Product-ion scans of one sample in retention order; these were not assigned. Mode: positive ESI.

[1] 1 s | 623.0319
269.9370 : 34; 289.9455 : 60;
331.9558 : 82; 351.9581 : 52;
353.9560 : 56; 373.9629 : 39;
393.9692 : 188; 395.9664 : 36;
413.9771 : 100; 415.9745 : 144;
455.9847 : 185; 457.9796 : 73;
475.9926 : 206; 477.9904 : 365;
478.9900 : 44; 540.0052 : 999;
541.0093 : 141; 558.0164 : 314;
623.0317 : 973

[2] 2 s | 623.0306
287.9495 : 38; 289.9427 : 39;
331.9529 : 113; 333.9517 : 43;
351.9595 : 93; 353.9562 : 68;
393.9701 : 216; 395.9675 : 37;
413.9761 : 135; 415.9714 : 164;
455.9868 : 166; 457.9822 : 88;
475.9939 : 205; 477.9903 : 364;
540.0073 : 999; 541.0131 : 115;
558.0179 : 313; 623.0325 : 992

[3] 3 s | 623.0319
269.9389 : 41; 289.9445 : 55;
291.9355 : 35; 331.9538 : 95;
351.9603 : 76; 353.9548 : 48;
393.9712 : 166; 395.9641 : 43;
413.9773 : 147; 415.9725 : 126;
455.9881 : 157; 457.9826 : 57;
475.9928 : 211; 477.9894 : 375;
478.9916 : 37; 540.0057 : 933;
541.0093 : 105; 558.0168 : 299;
623.0320 : 999

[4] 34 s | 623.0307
289.9425 : 39; 290.9281 : 41;
291.9398 : 34; 331.9530 : 106;
351.9602 : 76; 353.9580 : 47;
391.9729 : 34; 393.9720 : 202;
395.9644 : 35; 413.9780 : 128;
415.9735 : 115; 455.9884 : 176;
457.9827 : 66; 475.9930 : 210;
477.9898 : 376; 478.9895 : 60;
540.0056 : 999; 541.0082 : 130;
558.0168 : 293; 559.0197 : 35;
623.0319 : 939

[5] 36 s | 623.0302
287.9463 : 45; 289.9437 : 41;
291.9376 : 35; 329.9590 : 39;
331.9562 : 92; 351.9621 : 70;
352.9449 : 40; 353.9590 : 40;
393.9715 : 158; 413.9778 : 133;
415.9730 : 139; 455.9861 : 171;
457.9845 : 74; 475.9968 : 195;
477.9907 : 346; 478.9946 : 49;
540.0076 : 942; 541.0130 : 105;
558.0190 : 283; 559.0199 : 36;
623.0352 : 999

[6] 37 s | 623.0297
289.9409 : 34; 329.9583 : 36;
331.9528 : 72; 351.9623 : 66;
353.9571 : 40; 393.9702 : 183;
413.9776 : 116; 415.9717 : 119;
455.9872 : 127; 457.9822 : 48;
475.9942 : 168; 477.9912 : 318;
540.0060 : 785; 541.0052 : 93;
558.0156 : 270; 623.0329 : 999

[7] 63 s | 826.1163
175.0307 : 32; 186.0844 : 33;
188.0708 : 673; 205.0974 : 115;
230.1198 : 34; 407.0340 : 49;
436.2173 : 33; 602.0225 : 35;
622.0298 : 999; 623.0326 : 114

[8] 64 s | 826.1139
146.0620 : 74; 188.0710 : 606;
189.0722 : 113; 205.0951 : 270;
622.0281 : 999; 623.0350 : 142

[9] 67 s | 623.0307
269.9387 : 41; 289.9460 : 55;
331.9514 : 74; 351.9603 : 68;
353.9572 : 47; 373.9684 : 45;
393.9716 : 190; 413.9775 : 97;
415.9714 : 123; 455.9878 : 141;
457.9818 : 38; 475.9945 : 149;
477.9893 : 316; 478.9854 : 39;
540.0066 : 888; 541.0089 : 81;
558.0168 : 287; 623.0325 : 999

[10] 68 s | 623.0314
287.9476 : 46; 289.9440 : 70;
290.9268 : 43; 331.9546 : 89;
351.9633 : 64; 353.9557 : 48;
373.9601 : 37; 393.9713 : 213;
395.9682 : 43; 413.9779 : 142;
415.9738 : 148; 455.9886 : 159;
457.9873 : 49; 475.9935 : 222;
477.9899 : 402; 478.9879 : 47;
540.0065 : 999; 541.0103 : 112;
558.0171 : 280; 623.0325 : 892

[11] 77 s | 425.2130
98.0602 : 63; 112.1127 : 45;
130.0490 : 74; 147.0756 : 308;
157.1336 : 53; 171.1149 : 51;
183.1523 : 106; 185.1258 : 47;
188.0728 : 62; 194.0526 : 52;
203.1005 : 50; 211.1503 : 100;
212.1372 : 81; 215.1332 : 47;
217.1197 : 68; 227.0754 : 55;
227.1010 : 124; 230.0884 : 43;
238.1154 : 46; 244.1297 : 999;
255.1423 : 44; 267.1837 : 54;
311.0581 : 48; 314.1717 : 135;
317.1713 : 46; 324.6691 : 46;
343.2271 : 59

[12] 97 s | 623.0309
287.9481 : 43; 289.9441 : 62;
291.9376 : 47; 331.9536 : 69;
351.9590 : 50; 353.9564 : 38;
393.9708 : 186; 395.9706 : 36;
413.9771 : 107; 415.9719 : 141;
416.9621 : 35; 455.9868 : 177;
457.9824 : 60; 475.9937 : 182;
477.9894 : 354; 478.9880 : 48;
540.0059 : 999; 541.0104 : 109;
558.0165 : 297; 559.0205 : 40;
623.0322 : 986

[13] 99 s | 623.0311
289.9419 : 54; 291.9392 : 35;
329.9574 : 38; 331.9514 : 71;
349.9663 : 42; 351.9602 : 54;
353.9576 : 41; 393.9703 : 200;
413.9774 : 126; 415.9729 : 157;
455.9892 : 197; 457.9816 : 60;
475.9925 : 207; 477.9897 : 347;
478.9930 : 42; 540.0051 : 999;
541.0094 : 114; 558.0160 : 300;
559.0236 : 37; 623.0326 : 979

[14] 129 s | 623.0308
287.9507 : 40; 289.9440 : 39;
291.9382 : 50; 329.9596 : 34;
331.9537 : 122; 351.9601 : 68;
353.9565 : 46; 373.9674 : 34;
393.9709 : 199; 395.9648 : 42;
413.9766 : 106; 415.9753 : 128;
455.9869 : 154; 457.9830 : 59;
475.9929 : 210; 477.9896 : 343;
478.9911 : 43; 540.0059 : 949;
541.0086 : 118; 558.0179 : 309;
623.0321 : 999

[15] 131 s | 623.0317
248.9808 : 35; 289.9451 : 62;
291.9386 : 42; 311.9478 : 43;
329.9578 : 37; 331.9519 : 129;
333.9494 : 37; 351.9601 : 81;
353.9533 : 50; 393.9701 : 197;
413.9777 : 142; 415.9720 : 149;
455.9860 : 178; 457.9800 : 86;
475.9950 : 211; 477.9896 : 423;
478.9910 : 48; 540.0060 : 999;
541.0083 : 112; 558.0160 : 316;
623.0319 : 971

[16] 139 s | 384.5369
84.0415 : 83; 101.0703 : 176;
110.0710 : 854; 155.0946 : 457;
166.0619 : 134; 169.1339 : 137;
181.0922 : 97; 183.1479 : 999;
184.1513 : 103; 189.1245 : 153;
191.0814 : 82; 197.1279 : 144;
199.1075 : 204; 202.1099 : 109;
207.1265 : 137; 209.0928 : 151;
211.1440 : 450; 217.1202 : 341;
235.1206 : 281; 249.1011 : 200;
259.1405 : 101; 266.1263 : 860;
286.1715 : 318; 287.1781 : 97;
296.1625 : 127; 314.1671 : 109;
345.1658 : 106; 363.1814 : 253

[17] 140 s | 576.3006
110.0711 : 45; 155.0918 : 53;
217.1208 : 182; 235.1245 : 32;
244.1232 : 35; 266.1231 : 117;
267.1326 : 41; 297.1666 : 34;
314.1726 : 999; 315.1781 : 187;
331.1604 : 73; 350.2040 : 44;
406.7479 : 33; 419.7162 : 45;
428.2140 : 151; 442.2480 : 36;
500.2408 : 31; 501.2393 : 33;
545.3143 : 32; 573.3149 : 110;
574.3124 : 47; 576.2984 : 89

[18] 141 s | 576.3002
155.0943 : 32; 183.1467 : 42;
213.1276 : 56; 217.1195 : 214;
219.1254 : 31; 245.1306 : 74;
266.1276 : 160; 314.1725 : 999;
315.1736 : 264; 331.1629 : 51;
350.2027 : 34; 363.1767 : 95;
419.7190 : 57; 420.2226 : 49;
428.2155 : 64; 429.2134 : 35;
468.7517 : 32; 500.2366 : 39;
573.3129 : 95; 574.3168 : 59;
576.2922 : 152

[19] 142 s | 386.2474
101.0710 : 129; 110.0706 : 999;
111.0737 : 58; 114.0881 : 68;
155.0931 : 655; 156.0975 : 59;
166.0600 : 111; 181.0965 : 108;
183.1488 : 282; 189.1197 : 79;
191.0802 : 65; 202.1080 : 83;
207.1226 : 291; 208.1091 : 79;
211.1467 : 86; 217.1180 : 107;
221.1033 : 86; 227.1019 : 62;
235.1200 : 292; 238.1334 : 67;
249.0975 : 240; 252.1441 : 69;
266.1272 : 459; 267.1285 : 169;
286.1781 : 118; 300.1515 : 84;
345.1653 : 83; 363.1810 : 176

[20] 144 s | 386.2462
83.0582 : 85; 84.0441 : 107;
86.0975 : 84; 101.0729 : 71;
110.0711 : 999; 111.0753 : 125;
122.0702 : 64; 155.0936 : 505;
166.0598 : 87; 183.1493 : 321;
189.1231 : 71; 191.0800 : 81;
197.1259 : 54; 202.1108 : 75;
207.1234 : 160; 208.1088 : 102;
209.0994 : 58; 211.1438 : 96;
217.1179 : 92; 221.1085 : 59;
235.1175 : 158; 237.1170 : 61;
249.0988 : 226; 266.1258 : 403;
286.1762 : 104; 300.1436 : 75;
345.1672 : 97; 363.1783 : 112

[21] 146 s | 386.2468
84.0442 : 131; 101.0707 : 76;
110.0710 : 999; 111.0764 : 65;
130.0498 : 64; 144.0648 : 56;
155.0939 : 266; 156.0980 : 55;
169.1328 : 51; 176.0857 : 62;
181.0991 : 84; 183.1508 : 253;
189.1209 : 60; 191.0841 : 62;
197.1308 : 75; 207.1218 : 229;
208.1060 : 54; 209.0959 : 87;
211.1485 : 78; 217.1186 : 110;
235.1210 : 188; 248.1194 : 52;
249.0959 : 87; 266.1268 : 416;
267.1257 : 126; 278.1289 : 56;
286.1719 : 74; 363.1729 : 55

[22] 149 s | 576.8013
84.0812 : 118; 198.1223 : 131;
215.1436 : 167; 217.1239 : 836;
219.1243 : 129; 230.1154 : 201;
231.1025 : 96; 235.1226 : 93;
244.1312 : 152; 245.1242 : 231;
246.1307 : 130; 266.1384 : 202;
296.1599 : 93; 314.1345 : 99;
314.1685 : 999; 315.1696 : 137;
316.1766 : 102; 331.1628 : 529;
332.1523 : 160; 342.1752 : 99;
350.1415 : 192; 363.1790 : 189;
376.1841 : 107; 428.2137 : 503;
430.2105 : 110; 560.3008 : 96;
573.3094 : 99; 575.2877 : 249

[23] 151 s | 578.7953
110.0693 : 41; 120.0793 : 56;
147.0786 : 47; 155.1191 : 49;
185.0936 : 46; 197.1301 : 68;
199.1124 : 69; 203.1000 : 65;
217.1187 : 999; 218.1199 : 84;
235.1207 : 41; 246.1263 : 56;
266.1270 : 47; 296.1568 : 41;
314.1689 : 283; 315.1724 : 59;
331.1552 : 111; 333.1318 : 41;
336.1862 : 39; 350.1439 : 66;
354.1755 : 93; 363.1783 : 46;
469.2176 : 54; 470.2378 : 42;
500.2387 : 49; 576.2911 : 43;
577.2747 : 50; 578.7975 : 114

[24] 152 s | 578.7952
86.0995 : 31; 209.0939 : 38;
217.1178 : 999; 218.1208 : 118;
226.1166 : 42; 245.1307 : 31;
314.1721 : 227; 315.1745 : 55;
332.1595 : 31; 350.1308 : 32;
469.2206 : 34; 576.2863 : 33;
578.7966 : 128

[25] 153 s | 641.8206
101.0691 : 112; 104.0510 : 52;
106.0524 : 49; 157.0998 : 61;
171.1156 : 49; 194.0539 : 50;
203.1027 : 79; 217.1168 : 163;
222.1236 : 54; 244.1245 : 140;
244.1746 : 51; 270.1075 : 50;
296.1403 : 65; 314.1702 : 999;
316.1856 : 86; 323.1440 : 52;
332.1382 : 72; 334.0893 : 62;
401.2110 : 57; 401.9532 : 50;
487.2371 : 62; 573.3196 : 67;
588.3021 : 59; 626.2649 : 64;
640.2699 : 94

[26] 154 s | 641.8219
133.0602 : 35; 155.0927 : 42;
182.0814 : 34; 204.0925 : 36;
212.1106 : 39; 217.1196 : 204;
229.1593 : 55; 241.0913 : 37;
245.1335 : 37; 269.1077 : 76;
270.1004 : 34; 294.1293 : 47;
307.0479 : 38; 311.2048 : 44;
314.1731 : 999; 315.1740 : 112;
332.1427 : 59; 339.2056 : 34;
341.2150 : 34; 397.1700 : 131;
398.1566 : 37; 414.2150 : 42;
446.1644 : 38; 531.7590 : 46;
538.2138 : 37; 545.2991 : 36;
639.2687 : 49; 640.2773 : 63

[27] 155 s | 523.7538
133.0599 : 58; 148.0678 : 36;
171.0781 : 46; 173.1362 : 59;
199.0702 : 75; 199.1057 : 96;
200.1109 : 54; 211.1427 : 75;
213.1260 : 50; 216.0955 : 64;
217.1177 : 999; 218.1251 : 67;
226.1274 : 40; 227.1131 : 38;
244.1264 : 67; 245.0931 : 72;
245.1207 : 52; 286.1720 : 47;
297.1357 : 35; 312.1918 : 38;
313.1637 : 37; 314.1719 : 458;
315.1771 : 85; 316.1846 : 39;
341.1812 : 39; 358.1680 : 37;
383.2118 : 39; 457.2040 : 35

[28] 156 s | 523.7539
86.1002 : 47; 129.0669 : 43;
129.1030 : 85; 130.0517 : 52;
133.0601 : 127; 141.1043 : 38;
173.1234 : 46; 199.1076 : 98;
201.1190 : 163; 211.1427 : 58;
213.1198 : 56; 216.0983 : 48;
217.1190 : 999; 218.1172 : 82;
226.0775 : 40; 226.1236 : 45;
229.1173 : 38; 231.0972 : 71;
235.1158 : 40; 244.0912 : 201;
244.1352 : 99; 245.1096 : 158;
314.1697 : 343; 315.1722 : 71;
359.1232 : 42; 373.1792 : 39;
474.2159 : 61; 487.2042 : 64

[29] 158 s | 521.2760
86.0945 : 49; 116.0715 : 33;
129.0643 : 36; 129.1022 : 119;
133.0590 : 54; 157.0997 : 35;
199.0732 : 51; 199.1064 : 54;
201.1235 : 190; 203.1048 : 48;
213.1257 : 35; 215.1333 : 38;
216.0972 : 43; 217.1187 : 999;
218.1220 : 78; 229.1170 : 113;
230.1165 : 32; 242.1886 : 50;
244.0935 : 97; 244.1299 : 75;
245.1139 : 352; 246.1172 : 56;
247.1203 : 41; 314.1723 : 50;
345.1833 : 32; 358.1592 : 69;
371.2346 : 35; 443.2114 : 66

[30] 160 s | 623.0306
125.9892 : 36; 269.9360 : 38;
289.9415 : 38; 331.9514 : 87;
351.9592 : 69; 353.9564 : 41;
373.9656 : 45; 393.9716 : 152;
395.9657 : 46; 413.9765 : 70;
415.9737 : 118; 455.9871 : 168;
457.9842 : 78; 475.9960 : 210;
477.9912 : 327; 478.9815 : 36;
540.0057 : 908; 541.0089 : 117;
558.0173 : 255; 623.0319 : 999

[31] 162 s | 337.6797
84.0453 : 62; 107.0482 : 33;
110.0709 : 31; 115.0844 : 53;
116.0692 : 43; 129.1018 : 34;
130.0497 : 247; 136.0761 : 186;
143.1172 : 499; 144.1255 : 87;
147.0769 : 454; 171.1155 : 97;
199.1061 : 43; 209.0878 : 33;
217.1348 : 37; 227.1042 : 125;
228.1094 : 45; 229.1118 : 31;
233.1292 : 504; 234.1292 : 147;
244.1302 : 999; 245.1329 : 211;
261.1255 : 151; 262.1333 : 33;
271.1350 : 31

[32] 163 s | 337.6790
84.0441 : 68; 115.0871 : 41;
130.0498 : 382; 131.0544 : 44;
136.0748 : 338; 143.1179 : 709;
144.1219 : 50; 147.0769 : 605;
148.0813 : 36; 171.1125 : 76;
172.1141 : 34; 227.1031 : 302;
233.1274 : 466; 234.1319 : 76;
244.1286 : 999; 245.1316 : 98;
261.1234 : 111

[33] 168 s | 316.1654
84.0437 : 138; 84.0806 : 139;
104.0513 : 60; 112.0831 : 74;
120.0781 : 108; 125.1037 : 64;
129.1026 : 490; 130.0493 : 213;
130.1050 : 54; 153.0473 : 54;
158.0909 : 64; 181.1302 : 60;
183.1227 : 312; 186.1272 : 60;
195.0744 : 80; 195.1123 : 67;
200.1503 : 210; 209.1094 : 53;
213.0867 : 236; 222.1239 : 160;
227.1111 : 136; 229.1513 : 73;
240.1366 : 181; 255.1115 : 169;
268.1528 : 51; 272.1347 : 999;
273.1421 : 179; 304.1652 : 52

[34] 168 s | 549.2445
84.0428 : 39; 101.0711 : 105;
147.0761 : 75; 183.1501 : 72;
195.0746 : 35; 211.1438 : 109;
213.0861 : 53; 229.1545 : 883;
230.1582 : 99; 241.0824 : 118;
243.1065 : 58; 244.0954 : 48;
244.1297 : 999; 258.1097 : 61;
310.2102 : 76; 316.1851 : 63;
343.1959 : 100; 354.1418 : 44;
355.1252 : 36; 369.1420 : 135;
372.1539 : 37; 373.1429 : 43;
386.1676 : 39; 475.2520 : 41;
483.1859 : 61; 484.1671 : 45;
501.1956 : 48; 547.2457 : 39

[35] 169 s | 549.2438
101.0700 : 47; 147.0754 : 56;
183.1479 : 68; 211.1445 : 174;
213.0851 : 32; 215.1419 : 40;
229.1543 : 522; 230.1591 : 89;
240.0953 : 32; 241.0833 : 76;
243.1091 : 36; 244.0935 : 54;
244.1291 : 999; 258.1074 : 64;
261.1190 : 33; 310.2132 : 55;
343.1964 : 77; 355.1250 : 41;
369.1400 : 151; 440.2525 : 41;
463.2596 : 38; 466.1515 : 33;
483.1826 : 44; 501.1989 : 45

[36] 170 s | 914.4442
229.1505 : 53; 230.1155 : 42;
244.1352 : 35; 262.1025 : 34;
315.1787 : 36; 316.1875 : 36;
330.2074 : 45; 344.1830 : 181;
456.2062 : 144; 458.1726 : 37;
472.2124 : 37; 543.2946 : 44;
553.3328 : 57; 557.2530 : 51;
570.2215 : 41; 585.2497 : 204;
586.2664 : 53; 629.2997 : 36;
653.3391 : 39; 670.3316 : 89;
680.3316 : 106; 683.3780 : 46;
698.3391 : 712; 699.3444 : 264;
700.3404 : 64; 795.3777 : 49;
897.5015 : 37; 914.4495 : 999

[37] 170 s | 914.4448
132.1032 : 61; 217.1156 : 262;
227.1092 : 51; 231.0969 : 77;
242.1449 : 53; 244.1269 : 69;
245.1264 : 81; 314.1698 : 69;
341.2385 : 53; 343.2146 : 49;
344.1884 : 92; 355.1644 : 75;
360.2492 : 63; 425.2495 : 52;
456.2128 : 65; 470.2173 : 58;
518.2510 : 56; 553.3329 : 65;
585.2543 : 124; 586.2541 : 51;
639.1935 : 47; 652.2544 : 55;
671.3349 : 52; 698.3356 : 648;
699.3314 : 216; 700.3398 : 88;
896.4376 : 53; 914.4410 : 999

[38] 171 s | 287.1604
98.0601 : 67; 107.0603 : 52;
112.0843 : 335; 113.0711 : 112;
116.0697 : 572; 120.0802 : 277;
121.0838 : 104; 123.0655 : 58;
127.0862 : 133; 129.1034 : 87;
149.1043 : 53; 155.0817 : 152;
157.1081 : 140; 166.0630 : 79;
169.1086 : 358; 178.1359 : 54;
186.1336 : 499; 187.1415 : 115;
191.0397 : 63; 197.1038 : 231;
214.1299 : 999; 215.1314 : 99;
217.1348 : 158; 221.1591 : 61;
238.0795 : 52; 249.1333 : 146;
277.1274 : 89; 279.2014 : 58

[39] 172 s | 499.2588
102.0545 : 37; 126.0555 : 46;
156.0739 : 49; 183.1496 : 44;
191.0827 : 42; 199.1092 : 117;
209.0871 : 47; 217.1178 : 944;
218.1226 : 115; 226.1185 : 39;
227.1099 : 45; 244.1266 : 64;
253.1278 : 40; 266.1246 : 179;
296.1582 : 205; 314.1704 : 999;
315.1727 : 142; 316.1745 : 48;
318.1560 : 46; 328.6765 : 37;
329.1797 : 37; 346.1486 : 220;
347.1620 : 48; 363.1734 : 176;
446.2215 : 135; 447.2047 : 39;
474.2072 : 672; 475.2141 : 197

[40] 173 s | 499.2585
86.0953 : 44; 110.0714 : 69;
126.0585 : 42; 155.0948 : 45;
156.0765 : 68; 167.1172 : 60;
181.0964 : 36; 183.1500 : 48;
191.0835 : 53; 195.1131 : 67;
199.1070 : 124; 213.1223 : 41;
217.1189 : 999; 218.1184 : 65;
252.1695 : 39; 266.1251 : 84;
296.1595 : 187; 314.1717 : 884;
315.1779 : 162; 318.1549 : 37;
346.1481 : 225; 347.1497 : 37;
363.1781 : 212; 446.2136 : 112;
447.2142 : 43; 474.2104 : 745;
475.2109 : 227; 476.2105 : 45

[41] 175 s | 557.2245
86.0958 : 54; 104.0541 : 37;
130.0469 : 37; 136.0747 : 35;
173.0904 : 35; 173.1286 : 592;
174.1292 : 100; 197.1332 : 37;
201.1230 : 164; 202.1251 : 40;
203.1017 : 37; 213.1219 : 48;
215.1387 : 80; 229.1195 : 41;
230.1143 : 133; 241.0804 : 35;
244.1298 : 139; 245.1128 : 999;
246.1158 : 111; 247.0759 : 49;
247.1170 : 56; 283.1475 : 86;
284.1474 : 39; 314.1734 : 37;
316.1497 : 41; 348.1708 : 41;
376.1062 : 42; 401.2196 : 37

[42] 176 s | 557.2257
86.0960 : 37; 114.1012 : 37;
129.1027 : 64; 130.0535 : 42;
136.0763 : 57; 169.0967 : 88;
173.0948 : 48; 173.1323 : 79;
201.1263 : 41; 202.1302 : 34;
203.1007 : 73; 211.1428 : 112;
214.1257 : 39; 217.0815 : 52;
217.1325 : 42; 227.1053 : 37;
229.1183 : 87; 230.1130 : 98;
231.0973 : 48; 244.1268 : 97;
245.1142 : 999; 246.1165 : 184;
247.1180 : 34; 283.1443 : 103;
314.1724 : 44; 326.1295 : 50;
341.2176 : 49; 392.1882 : 64

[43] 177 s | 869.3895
201.1231 : 89; 227.1060 : 125;
230.1130 : 143; 278.1116 : 170;
296.1238 : 309; 296.1605 : 250;
324.1568 : 950; 325.1607 : 86;
348.1713 : 170; 365.1797 : 81;
393.1711 : 97; 409.2456 : 155;
437.2361 : 229; 494.2224 : 136;
522.2178 : 999; 523.2205 : 267;
551.2817 : 118; 552.2690 : 114;
607.3065 : 290; 635.3065 : 530;
636.3099 : 234; 653.3206 : 118;
670.3410 : 232; 671.3317 : 521;
672.3294 : 232; 850.3915 : 91;
851.3784 : 149; 869.3918 : 96

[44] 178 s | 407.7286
86.0943 : 138; 129.1031 : 163;
130.0492 : 122; 139.1249 : 393;
147.0769 : 260; 159.0755 : 548;
167.1178 : 330; 180.0777 : 139;
183.1503 : 999; 184.1502 : 155;
187.0704 : 428; 195.1134 : 552;
197.1293 : 198; 199.1077 : 210;
211.1423 : 403; 215.1392 : 439;
216.1232 : 232; 217.1192 : 902;
218.1226 : 134; 244.1283 : 663;
262.1355 : 120; 311.1939 : 349;
312.1892 : 337; 313.1938 : 183;
318.1666 : 120; 321.1769 : 239;
339.1905 : 177; 359.1966 : 259

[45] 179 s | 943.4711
186.1269 : 43; 203.0982 : 47;
217.1156 : 49; 230.1165 : 148;
231.1207 : 62; 235.0912 : 44;
284.1232 : 200; 369.2144 : 88;
397.2064 : 365; 398.2070 : 43;
426.2692 : 48; 449.2480 : 58;
496.2800 : 296; 497.2452 : 104;
497.2794 : 189; 610.3135 : 153;
611.3406 : 46; 625.3132 : 126;
709.3925 : 145; 710.3813 : 42;
730.3642 : 999; 731.3676 : 379;
732.3785 : 91; 822.3967 : 46;
838.4334 : 79; 839.4257 : 47;
941.4595 : 45; 943.4718 : 705

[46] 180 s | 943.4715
213.0888 : 62; 217.1182 : 90;
230.1162 : 230; 244.1335 : 77;
284.1263 : 175; 326.2154 : 124;
397.2022 : 384; 447.2539 : 88;
469.2235 : 64; 496.2695 : 158;
497.2343 : 189; 497.2905 : 121;
498.2380 : 72; 523.2149 : 88;
597.3287 : 95; 610.3256 : 335;
611.3160 : 141; 625.3163 : 127;
682.3032 : 85; 692.3574 : 95;
709.3827 : 175; 710.3776 : 92;
730.3651 : 999; 731.3646 : 416;
732.3677 : 123; 838.4595 : 67;
839.4261 : 96; 943.4733 : 510

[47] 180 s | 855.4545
214.1153 : 121; 217.1152 : 152;
230.1136 : 478; 244.1304 : 151;
284.1233 : 479; 314.1664 : 84;
369.1690 : 80; 369.2131 : 123;
383.1933 : 107; 395.2148 : 75;
397.2022 : 362; 398.2158 : 116;
494.2047 : 79; 496.2782 : 250;
497.2794 : 99; 512.2407 : 100;
532.2162 : 76; 610.3071 : 97;
611.3251 : 111; 625.3153 : 199;
626.3271 : 84; 642.3469 : 999;
643.3452 : 533; 644.0070 : 334;
709.3674 : 75; 838.4252 : 99;
839.4292 : 87; 855.4557 : 310

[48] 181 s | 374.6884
84.0448 : 33; 84.0809 : 49;
94.0654 : 34; 102.0558 : 39;
104.0533 : 97; 120.0825 : 69;
122.0589 : 89; 129.1026 : 112;
130.0864 : 95; 140.0712 : 37;
147.1126 : 256; 167.0819 : 630;
168.0827 : 76; 185.0925 : 525;
186.0957 : 45; 188.0728 : 50;
209.1304 : 39; 215.0850 : 64;
217.1327 : 310; 218.1368 : 81;
226.1566 : 116; 233.0959 : 196;
244.1658 : 999; 245.1275 : 114;
245.1680 : 96

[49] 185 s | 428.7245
127.0869 : 43; 128.1041 : 40;
139.1223 : 33; 148.0599 : 53;
155.0805 : 60; 169.0974 : 44;
185.1282 : 46; 185.1641 : 130;
186.1251 : 73; 195.1133 : 64;
213.1231 : 47; 215.1391 : 999;
216.1426 : 158; 229.1553 : 150;
284.1256 : 175; 369.2142 : 41;
397.2079 : 65

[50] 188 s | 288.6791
86.0991 : 45; 93.0432 : 61;
98.0592 : 32; 103.0496 : 35;
110.0709 : 999; 111.0739 : 69;
116.0711 : 242; 117.0741 : 56;
128.1081 : 55; 132.0115 : 44;
146.0763 : 36; 173.0942 : 30;
178.1350 : 465; 179.1389 : 63;
206.1298 : 143; 207.1585 : 49;
211.1538 : 32; 220.1421 : 33;
223.1568 : 792; 224.1557 : 35;
236.1571 : 34; 251.1527 : 265;
252.1547 : 67

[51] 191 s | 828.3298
229.1572 : 116; 230.1141 : 999;
231.1172 : 102; 245.1185 : 41;
278.0787 : 33; 329.1874 : 55;
330.1852 : 33; 332.1469 : 51;
491.2456 : 39; 546.2881 : 31;
562.2975 : 37; 675.2764 : 38

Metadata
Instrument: maXis
Setting: bioreactor
Treatment: Phenalanocholic acid
Time: 6 h
Data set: Bile Acid Bioreactor Samples
Tags: Bile Acids
